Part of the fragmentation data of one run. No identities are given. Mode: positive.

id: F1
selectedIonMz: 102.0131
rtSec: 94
mzs: [56.049,56.965,58.065,60.957,70.012,74.975,78.997,79.018,97.007]
intensities: [1.2,100.0,2.0,3.3,1.6,1.1,3.2,4.4,2.8]

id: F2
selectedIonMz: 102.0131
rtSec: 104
mzs: [56.965,58.065,60.958,70.013,74.976,78.997,79.018,97.008]
intensities: [100.0,1.4,4.3,1.2,1.2,4.6,3.1,3.1]

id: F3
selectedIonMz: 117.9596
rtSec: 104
mzs: [58.065,59.073,59.930,76.933,94.944]
intensities: [100.0,67.4,5.4,11.5,5.8]

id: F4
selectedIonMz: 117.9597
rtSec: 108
mzs: [58.065,59.073,59.930,76.933,94.943]
intensities: [100.0,69.4,4.7,12.0,6.7]

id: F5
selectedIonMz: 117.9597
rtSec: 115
mzs: [58.065,59.073,59.930,76.933,94.944]
intensities: [100.0,68.6,4.2,11.1,5.2]

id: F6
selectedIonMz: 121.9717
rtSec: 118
mzs: [60.986,62.929,78.997,79.054,80.930,80.945,97.007,99.003,104.008,116.966]
intensities: [14.6,26.9,100.0,10.0,7.2,6.0,73.4,5.3,7.8,15.8]

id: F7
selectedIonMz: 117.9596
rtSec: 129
mzs: [58.065,59.073,59.930,76.933,94.943]
intensities: [100.0,65.6,4.7,10.5,5.2]

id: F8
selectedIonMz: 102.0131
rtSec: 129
mzs: [56.965,58.065,60.957,70.012,74.975,78.997,79.017,88.023,97.007]
intensities: [100.0,1.5,2.3,1.9,1.2,3.3,3.6,1.0,2.0]

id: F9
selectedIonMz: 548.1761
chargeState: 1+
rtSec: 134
mzs: [282.076,283.083,296.092,327.109,341.089,342.097,368.111,386.124,489.162,548.175]
intensities: [13.5,11.0,34.0,15.3,100.0,7.1,8.5,54.5,9.7,31.2]

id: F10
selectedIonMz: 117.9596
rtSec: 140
mzs: [58.065,59.073,59.930,76.933,94.943]
intensities: [100.0,68.8,5.0,10.8,5.7]

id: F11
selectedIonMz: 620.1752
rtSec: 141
mzs: [130.050,183.012,192.049,196.044,208.044,209.028,210.060,226.055,281.061,383.093]
intensities: [18.0,9.4,13.6,7.3,28.8,10.1,17.4,100.0,13.7,8.6]

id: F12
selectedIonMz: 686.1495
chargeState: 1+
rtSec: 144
mzs: [227.000,234.990,249.992,268.002,269.011,281.011,292.003,304.003,370.034,371.042]
intensities: [11.4,11.4,18.8,19.2,12.2,8.7,15.5,46.6,100.0,48.6]

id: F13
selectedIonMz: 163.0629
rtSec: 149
mzs: [55.934,79.054,80.945,84.959,89.038,91.054,98.955,103.054,116.966,139.982]
intensities: [2.4,2.4,31.3,2.2,2.6,12.2,49.1,2.2,100.0,10.7]

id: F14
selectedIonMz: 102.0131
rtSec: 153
mzs: [56.965,60.957,70.012,74.975,78.997,79.018,88.023,97.007]
intensities: [100.0,1.8,1.3,1.3,1.8,4.1,1.1,1.2]

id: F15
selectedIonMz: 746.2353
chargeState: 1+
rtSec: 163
mzs: [83.050,85.029,111.045,127.041,141.020,171.067,183.032,201.042,261.065,660.457]
intensities: [13.3,100.0,8.7,10.5,17.7,6.3,8.5,27.1,7.3,5.9]

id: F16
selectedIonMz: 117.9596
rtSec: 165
mzs: [58.065,59.073,59.930,76.933,94.943]
intensities: [100.0,69.1,3.8,9.0,4.2]

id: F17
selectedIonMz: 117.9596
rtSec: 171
mzs: [58.065,59.073,59.930,76.933,94.943]
intensities: [100.0,68.8,3.7,9.6,4.4]

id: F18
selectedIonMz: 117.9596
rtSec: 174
mzs: [58.065,59.073,59.930,76.933,94.944]
intensities: [100.0,67.6,3.2,7.3,3.8]

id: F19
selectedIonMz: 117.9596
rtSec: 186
mzs: [58.065,59.073,59.930,76.933,94.943]
intensities: [100.0,66.5,3.4,7.8,4.6]

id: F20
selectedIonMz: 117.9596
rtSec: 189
mzs: [58.065,59.073,59.930,76.933,94.944]
intensities: [100.0,68.9,2.1,5.2,2.5]

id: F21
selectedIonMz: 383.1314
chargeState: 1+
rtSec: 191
mzs: [62.982,119.049,147.044,190.982,192.997,208.993,209.018,244.992,268.993,383.130]
intensities: [4.1,10.6,100.0,4.3,4.0,3.7,9.5,5.6,12.8,10.1]

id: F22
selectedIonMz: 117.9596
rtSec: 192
mzs: [58.065,59.073,59.930,76.933,94.943]
intensities: [100.0,70.1,2.7,6.0,3.1]

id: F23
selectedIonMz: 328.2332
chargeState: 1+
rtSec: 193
mzs: [89.059,192.102,205.064,223.075,233.060,237.092,251.040,251.070,268.073,283.097]
intensities: [7.0,3.8,6.5,20.4,12.3,3.8,3.9,100.0,5.0,37.7]

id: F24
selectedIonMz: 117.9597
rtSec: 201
mzs: [58.065,59.073,59.930,76.933,94.943]
intensities: [100.0,67.0,3.4,7.5,3.9]

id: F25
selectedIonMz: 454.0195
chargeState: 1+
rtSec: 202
mzs: [135.044,145.028,163.039,235.976,251.972,252.980,269.982,275.971,277.985,285.992]
intensities: [7.1,7.1,100.0,12.6,10.1,6.4,6.8,40.9,5.0,7.7]

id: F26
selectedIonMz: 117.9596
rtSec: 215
mzs: [58.065,59.073,59.930,76.933,94.943]
intensities: [100.0,69.3,2.9,6.1,3.5]

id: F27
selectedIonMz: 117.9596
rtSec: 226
mzs: [58.065,59.073,59.930,76.933,94.943]
intensities: [100.0,68.3,2.0,4.2,2.6]

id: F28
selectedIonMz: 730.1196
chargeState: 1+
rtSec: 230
mzs: [147.046,219.985,253.991,259.980,280.007,287.005,317.987,335.998,374.014,393.033]
intensities: [100.0,9.0,8.2,7.7,16.8,19.7,12.8,10.0,12.6,13.2]

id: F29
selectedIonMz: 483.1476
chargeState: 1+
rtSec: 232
mzs: [147.044,148.048,162.200,189.092,190.094,219.102,220.105,232.070,293.042,483.146]
intensities: [17.3,4.1,2.4,2.4,3.0,14.8,15.0,3.4,2.1,100.0]

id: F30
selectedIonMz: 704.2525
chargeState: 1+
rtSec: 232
mzs: [147.045,184.059,252.188,256.084,257.968,308.777,328.105,452.162,491.573,704.262]
intensities: [10.1,6.9,3.8,4.0,3.8,3.8,32.2,6.7,3.8,100.0]

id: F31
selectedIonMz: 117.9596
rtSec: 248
mzs: [58.065,59.073,59.930,76.933,94.943]
intensities: [100.0,66.6,2.3,5.5,3.1]

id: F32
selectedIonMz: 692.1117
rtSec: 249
mzs: [375.001,384.989,387.974,402.996,416.978,421.006,445.006,505.028,523.038,541.048]
intensities: [47.4,16.2,14.0,100.0,11.5,64.5,27.4,53.3,16.8,14.6]

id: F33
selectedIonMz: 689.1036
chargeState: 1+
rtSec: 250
mzs: [370.984,398.980,399.988,400.995,411.988,424.994,427.982,441.998,453.998,503.026]
intensities: [78.1,65.8,51.7,72.8,49.0,65.1,40.8,100.0,42.6,41.1]

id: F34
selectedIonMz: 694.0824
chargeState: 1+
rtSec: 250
mzs: [370.985,386.981,398.981,399.989,404.993,411.989,424.997,427.984,441.998,453.999]
intensities: [82.6,56.3,67.9,50.0,64.4,56.4,62.1,83.7,100.0,67.0]

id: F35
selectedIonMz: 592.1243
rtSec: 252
mzs: [103.054,131.049,133.028,161.059,163.075,165.054,218.002,276.008,339.032,366.054]
intensities: [8.8,100.0,35.9,13.5,18.6,13.0,7.3,8.5,9.9,7.5]

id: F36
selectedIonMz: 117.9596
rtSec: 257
mzs: [58.065,59.073,59.930,76.933,94.943,95.049]
intensities: [100.0,68.8,1.2,2.6,1.6,1.2]

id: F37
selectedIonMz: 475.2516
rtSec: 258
mzs: [145.028,147.044,148.047,177.055,191.987,192.990,219.981,220.985,313.200,475.253]
intensities: [20.6,59.2,4.4,100.0,11.6,5.7,7.1,6.6,6.0,57.3]

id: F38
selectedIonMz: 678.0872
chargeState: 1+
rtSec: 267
mzs: [354.990,370.985,382.985,383.993,388.997,395.993,409.001,411.988,426.004,438.003]
intensities: [100.0,61.1,86.1,52.1,68.0,52.1,72.9,64.5,92.5,60.8]

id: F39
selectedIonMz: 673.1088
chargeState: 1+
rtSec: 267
mzs: [354.989,382.985,383.993,385.000,409.000,426.003,427.010,438.002,487.032,522.044]
intensities: [86.8,44.0,42.9,65.7,74.3,100.0,45.1,47.1,47.0,55.5]

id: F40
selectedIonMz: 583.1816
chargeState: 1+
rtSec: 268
mzs: [314.074,315.076,316.079,317.081,399.097,400.100,401.103,417.108,419.113,437.124]
intensities: [57.0,100.0,51.2,43.9,57.0,37.5,50.0,60.0,70.3,56.7]

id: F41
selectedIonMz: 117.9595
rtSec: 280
mzs: [58.065,59.073,59.930,76.933,94.943,95.049]
intensities: [100.0,69.9,2.2,5.6,2.9,1.6]

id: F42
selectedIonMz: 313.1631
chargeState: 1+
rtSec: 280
mzs: [58.065,59.062,59.068,151.039,190.075,208.084,217.065,218.068,250.095,268.104]
intensities: [100.0,3.2,20.6,6.4,4.0,4.8,9.6,42.9,5.2,2.9]

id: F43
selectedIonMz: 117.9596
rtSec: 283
mzs: [58.065,59.073,59.930,76.933,94.944,95.049]
intensities: [100.0,64.8,2.4,4.9,2.2,1.1]

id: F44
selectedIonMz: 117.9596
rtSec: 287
mzs: [58.065,59.073,59.930,76.933,94.943,95.049]
intensities: [100.0,71.6,2.2,5.2,2.6,1.4]

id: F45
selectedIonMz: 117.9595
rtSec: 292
mzs: [58.065,59.073,59.930,76.933,94.943]
intensities: [100.0,67.5,1.8,4.7,2.1]

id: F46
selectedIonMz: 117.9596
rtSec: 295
mzs: [58.065,59.073,59.930,76.933,94.943]
intensities: [100.0,67.3,2.1,4.7,2.4]

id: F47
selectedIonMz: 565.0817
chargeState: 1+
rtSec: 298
mzs: [107.049,131.049,135.044,161.059,163.039,163.075,195.065,271.060,287.055,308.988]
intensities: [31.7,41.1,17.0,34.8,100.0,12.5,18.6,36.5,56.4,26.1]

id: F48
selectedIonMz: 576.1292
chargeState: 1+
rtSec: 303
mzs: [208.989,219.102,251.000,263.001,353.031,354.055,364.019,369.041,379.049,409.058]
intensities: [7.8,5.8,11.0,6.2,100.0,16.9,5.7,6.8,6.7,10.9]

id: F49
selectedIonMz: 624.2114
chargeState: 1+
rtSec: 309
mzs: [229.086,263.106,291.102,319.096,323.127,337.106,351.122,353.100,368.125,383.149]
intensities: [11.8,5.8,9.6,7.7,8.8,4.0,11.8,3.8,20.3,100.0]

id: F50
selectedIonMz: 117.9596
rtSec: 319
mzs: [58.065,59.073,59.930,76.933,77.038,94.943,95.049]
intensities: [100.0,69.2,1.7,4.2,1.0,1.9,4.2]

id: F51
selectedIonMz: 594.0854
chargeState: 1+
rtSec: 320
mzs: [107.049,135.044,161.060,163.039,191.070,193.086,195.065,399.054,427.048,442.073]
intensities: [38.2,21.0,49.9,100.0,19.5,12.6,13.7,22.0,20.4,22.5]

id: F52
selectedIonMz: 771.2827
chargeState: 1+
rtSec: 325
mzs: [185.042,189.052,202.060,395.132,412.150,413.158,573.194,574.202,749.442,771.283]
intensities: [12.3,21.7,6.4,9.3,8.6,100.0,8.6,28.8,7.3,82.6]

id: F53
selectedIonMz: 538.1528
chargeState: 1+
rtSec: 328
mzs: [137.059,170.057,177.055,207.065,271.060,272.063,273.066,274.068,399.901]
intensities: [7.5,17.7,16.1,10.2,51.3,100.0,56.1,51.0,6.3]

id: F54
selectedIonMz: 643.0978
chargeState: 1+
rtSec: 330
mzs: [341.983,342.990,359.992,361.000,379.998,383.993,394.985,395.993,397.001,407.993]
intensities: [39.6,57.0,100.0,11.7,15.5,49.5,13.4,33.3,12.4,11.9]

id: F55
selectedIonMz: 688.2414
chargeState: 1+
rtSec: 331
mzs: [137.060,149.060,153.055,167.071,175.076,177.056,191.071,209.082,325.108,339.124]
intensities: [100.0,10.3,20.9,11.1,14.5,7.8,9.5,7.1,6.8,13.1]

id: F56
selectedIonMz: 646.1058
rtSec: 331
mzs: [271.060,344.990,363.000,387.001,399.002,401.016,411.003,413.016,459.022,473.037]
intensities: [11.4,100.0,52.5,23.1,5.6,9.1,5.1,10.3,5.6,7.9]

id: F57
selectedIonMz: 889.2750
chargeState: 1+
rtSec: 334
mzs: [147.044,175.039,177.054,207.065,271.060,272.064,281.081,313.107,323.091,341.101]
intensities: [11.1,40.7,28.6,100.0,24.1,18.7,14.2,11.5,11.0,17.4]

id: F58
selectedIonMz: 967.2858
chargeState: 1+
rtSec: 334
mzs: [131.049,137.059,145.028,147.044,163.075,175.039,177.054,201.054,313.071,325.107]
intensities: [9.8,12.2,8.9,9.1,18.9,12.0,49.5,29.8,100.0,17.7]

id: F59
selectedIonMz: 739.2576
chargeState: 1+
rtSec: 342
mzs: [95.011,175.041,185.044,202.062,203.055,380.128,381.121,577.214,700.891,739.266]
intensities: [9.3,6.1,11.0,12.5,23.4,14.9,9.4,6.6,7.0,100.0]

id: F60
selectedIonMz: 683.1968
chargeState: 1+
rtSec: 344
mzs: [145.028,175.039,177.055,219.065,251.091,283.060,295.060,313.071,313.112,379.080]
intensities: [15.4,2.7,100.0,15.4,13.9,2.9,4.1,58.3,3.0,2.9]

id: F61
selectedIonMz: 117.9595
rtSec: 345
mzs: [58.065,59.073,59.930,76.933,94.943]
intensities: [100.0,67.0,1.8,3.8,1.8]

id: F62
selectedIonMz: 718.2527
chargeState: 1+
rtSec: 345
mzs: [131.052,137.063,149.063,151.042,177.058,181.054,181.090,191.074,209.085,223.047]
intensities: [14.2,28.9,24.1,51.5,20.0,18.8,15.2,100.0,20.8,15.3]

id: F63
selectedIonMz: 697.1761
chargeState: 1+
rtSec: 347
mzs: [137.061,145.029,147.045,175.040,177.056,201.055,219.067,265.072,271.061,313.073]
intensities: [9.9,14.4,10.6,51.1,36.4,18.1,89.6,38.5,18.0,100.0]

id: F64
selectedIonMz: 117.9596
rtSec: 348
mzs: [58.065,59.073,59.930,76.933,94.943]
intensities: [100.0,69.3,1.5,3.8,1.9]

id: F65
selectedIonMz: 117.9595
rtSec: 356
mzs: [58.065,59.073,59.930,76.933,94.944]
intensities: [100.0,70.0,1.5,3.6,2.0]

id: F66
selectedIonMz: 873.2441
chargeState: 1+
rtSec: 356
mzs: [177.055,205.049,206.058,207.065,249.076,263.055,295.084,313.071,313.112,379.081]
intensities: [3.8,48.5,8.7,8.6,55.2,11.9,4.8,100.0,5.2,4.2]

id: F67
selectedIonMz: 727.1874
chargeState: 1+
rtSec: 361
mzs: [175.040,205.050,206.057,207.066,249.076,263.055,283.060,295.060,313.071,337.069]
intensities: [7.4,96.7,14.6,22.3,59.1,13.5,8.7,7.0,100.0,5.6]

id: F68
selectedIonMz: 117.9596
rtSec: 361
mzs: [58.065,59.073,59.930,76.933,94.943]
intensities: [100.0,67.3,1.6,4.1,2.2]

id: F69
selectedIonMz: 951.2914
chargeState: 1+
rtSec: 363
mzs: [133.028,149.060,165.055,175.039,177.055,201.054,271.060,295.060,313.071,325.107]
intensities: [15.8,7.3,7.5,17.3,16.6,14.8,5.1,5.6,100.0,31.7]

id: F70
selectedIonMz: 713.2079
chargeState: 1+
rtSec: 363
mzs: [119.050,137.062,147.046,175.041,207.068,249.079,283.063,313.076,379.088]
intensities: [4.7,42.5,7.2,24.3,100.0,20.1,3.8,62.6,4.7]

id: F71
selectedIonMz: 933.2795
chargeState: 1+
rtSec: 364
mzs: [133.029,147.045,149.060,165.056,175.040,177.056,201.056,295.061,313.073,325.109]
intensities: [20.9,8.8,8.5,9.8,21.3,19.3,16.6,7.7,100.0,31.8]

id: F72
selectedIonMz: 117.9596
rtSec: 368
mzs: [58.065,59.073,59.930,76.933,94.944,95.049]
intensities: [100.0,68.9,1.5,3.6,1.8,1.1]

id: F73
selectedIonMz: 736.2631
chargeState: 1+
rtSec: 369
mzs: [149.063,153.057,167.074,177.058,181.090,209.085,307.103,325.114,339.130,357.141]
intensities: [30.7,100.0,34.5,31.5,27.3,37.5,26.9,89.5,30.7,36.4]

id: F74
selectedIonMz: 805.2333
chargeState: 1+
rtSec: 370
mzs: [133.028,149.059,165.054,175.039,177.055,201.054,271.060,283.061,313.070,325.106]
intensities: [26.6,8.7,10.6,24.9,23.7,18.2,7.0,7.9,100.0,29.5]

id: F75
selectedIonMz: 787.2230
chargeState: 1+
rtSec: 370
mzs: [133.028,147.044,149.059,165.054,175.039,177.054,201.054,283.060,313.070,325.106]
intensities: [35.5,6.9,9.8,7.8,26.4,16.5,19.3,8.6,100.0,26.4]

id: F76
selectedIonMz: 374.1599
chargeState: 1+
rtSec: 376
mzs: [91.055,119.050,122.146,147.045,151.076,167.072,168.074,175.040,177.056,207.066]
intensities: [8.1,26.5,4.2,36.0,14.1,24.0,13.7,100.0,11.4,64.7]

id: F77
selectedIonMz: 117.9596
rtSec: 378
mzs: [58.065,59.073,59.930,76.933,94.943]
intensities: [100.0,66.6,1.4,3.4,1.6]

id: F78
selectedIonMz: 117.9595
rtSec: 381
mzs: [58.065,59.073,59.930,76.933,94.944,95.049]
intensities: [100.0,67.0,1.9,3.9,2.6,1.0]

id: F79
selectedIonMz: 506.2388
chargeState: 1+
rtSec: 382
mzs: [167.070,217.086,229.086,279.102,323.127,330.110,339.122,351.122,368.125,383.149]
intensities: [28.7,24.6,15.8,15.8,15.5,19.0,19.2,15.0,24.1,100.0]

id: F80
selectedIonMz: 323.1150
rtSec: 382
mzs: [91.113,105.011,131.049,133.065,135.044,149.059,161.059,172.057,174.052,231.081]
intensities: [4.5,4.8,7.2,6.2,20.2,5.2,10.9,8.3,100.0,4.7]

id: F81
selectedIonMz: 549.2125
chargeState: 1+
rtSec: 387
mzs: [137.059,167.070,175.076,234.859,268.941,271.060,295.098,335.127,347.129,478.157]
intensities: [14.8,12.7,3.8,3.0,3.0,100.0,5.4,4.3,4.0,4.5]

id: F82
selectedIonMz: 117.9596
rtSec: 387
mzs: [58.065,59.073,59.930,76.933,94.943,95.049]
intensities: [100.0,67.6,1.5,3.4,2.0,1.2]

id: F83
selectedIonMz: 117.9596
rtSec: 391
mzs: [58.065,59.073,59.930,76.933,94.943,95.049]
intensities: [100.0,69.9,1.5,3.5,1.7,1.0]

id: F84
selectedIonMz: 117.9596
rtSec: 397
mzs: [58.065,59.073,59.930,76.933,94.943,95.049]
intensities: [100.0,68.4,1.7,3.7,1.9,1.2]

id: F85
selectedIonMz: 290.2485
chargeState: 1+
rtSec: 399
mzs: [69.070,70.065,81.070,95.073,122.097,124.113,136.113,137.121,138.128,290.250]
intensities: [11.2,4.1,2.3,3.7,100.0,2.6,2.7,34.3,15.1,3.7]

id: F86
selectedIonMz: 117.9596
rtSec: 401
mzs: [58.065,59.073,59.930,76.933,94.943,95.049]
intensities: [100.0,69.1,1.5,4.2,2.2,1.2]

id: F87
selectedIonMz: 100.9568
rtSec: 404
mzs: [58.029,59.032,59.060,60.044]
intensities: [14.3,8.3,100.0,8.1]

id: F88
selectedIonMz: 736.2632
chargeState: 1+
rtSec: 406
mzs: [121.066,137.062,149.062,151.041,153.093,177.057,181.052,181.089,191.073,209.084]
intensities: [26.6,35.1,64.0,40.5,19.6,57.5,17.5,42.3,100.0,61.0]

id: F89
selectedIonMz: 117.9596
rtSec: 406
mzs: [58.065,59.073,59.930,76.933,94.943,95.049]
intensities: [100.0,65.9,1.6,3.8,1.9,1.2]

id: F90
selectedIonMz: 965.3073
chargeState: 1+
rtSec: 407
mzs: [145.028,167.070,168.074,177.055,178.058,193.086,271.061,272.064,313.071,314.074]
intensities: [7.1,100.0,20.1,45.3,12.7,3.8,4.8,2.6,50.6,29.8]

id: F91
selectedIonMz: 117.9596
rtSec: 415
mzs: [58.065,59.073,59.930,76.933,94.943,95.049]
intensities: [100.0,67.3,1.6,3.5,2.1,1.0]

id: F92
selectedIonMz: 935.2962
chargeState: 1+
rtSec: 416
mzs: [137.059,145.028,177.055,201.054,271.060,313.070,314.075,315.075,326.110,338.108]
intensities: [69.4,12.2,99.5,4.6,4.1,100.0,10.5,4.5,5.3,4.7]

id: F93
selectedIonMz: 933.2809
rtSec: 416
mzs: [137.059,201.054,265.086,277.086,293.081,305.081,307.097,313.071,325.107,337.107]
intensities: [10.4,16.1,5.9,5.0,13.0,26.3,24.5,100.0,37.1,31.2]

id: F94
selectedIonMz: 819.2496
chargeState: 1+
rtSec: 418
mzs: [145.028,167.070,177.055,181.086,193.087,259.159,271.060,284.068,313.071,415.101]
intensities: [9.7,100.0,49.7,3.4,3.4,1.7,9.8,2.2,46.6,2.2]

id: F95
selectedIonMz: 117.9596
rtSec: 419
mzs: [58.065,59.073,59.930,76.933,94.943,95.049]
intensities: [100.0,69.6,1.6,4.0,1.8,1.5]

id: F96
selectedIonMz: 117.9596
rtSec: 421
mzs: [58.065,59.073,59.930,76.933,94.943,95.049]
intensities: [100.0,69.7,1.5,3.8,1.8,1.1]

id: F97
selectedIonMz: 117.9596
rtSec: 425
mzs: [58.065,59.073,59.930,76.933,94.943,95.049]
intensities: [100.0,70.0,1.4,3.7,1.8,1.2]

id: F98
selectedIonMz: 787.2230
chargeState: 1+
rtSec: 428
mzs: [137.059,201.054,265.086,277.086,293.081,305.081,307.097,313.071,325.107,337.107]
intensities: [18.0,25.7,9.3,10.9,18.4,36.5,30.7,100.0,31.0,29.9]

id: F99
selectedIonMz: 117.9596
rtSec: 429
mzs: [58.065,59.073,59.930,76.933,94.943,95.049]
intensities: [100.0,68.2,1.5,4.5,1.9,1.3]

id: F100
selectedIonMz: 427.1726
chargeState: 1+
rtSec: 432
mzs: [93.131,159.042,160.045,189.053,245.080,329.940,356.363,412.152,427.175]
intensities: [4.5,52.8,20.4,21.1,18.9,3.9,4.4,5.1,100.0]

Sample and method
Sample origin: Piper nigrum
Study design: Test dataset for a metabolomics workshop on feature-based molecular networking. Extracts of three Piper species were analysed by untargeted LC-MS/MS with blanks and system suitability runs.
This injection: method: Orbitrap ID-X, LC-MS/MS
Project: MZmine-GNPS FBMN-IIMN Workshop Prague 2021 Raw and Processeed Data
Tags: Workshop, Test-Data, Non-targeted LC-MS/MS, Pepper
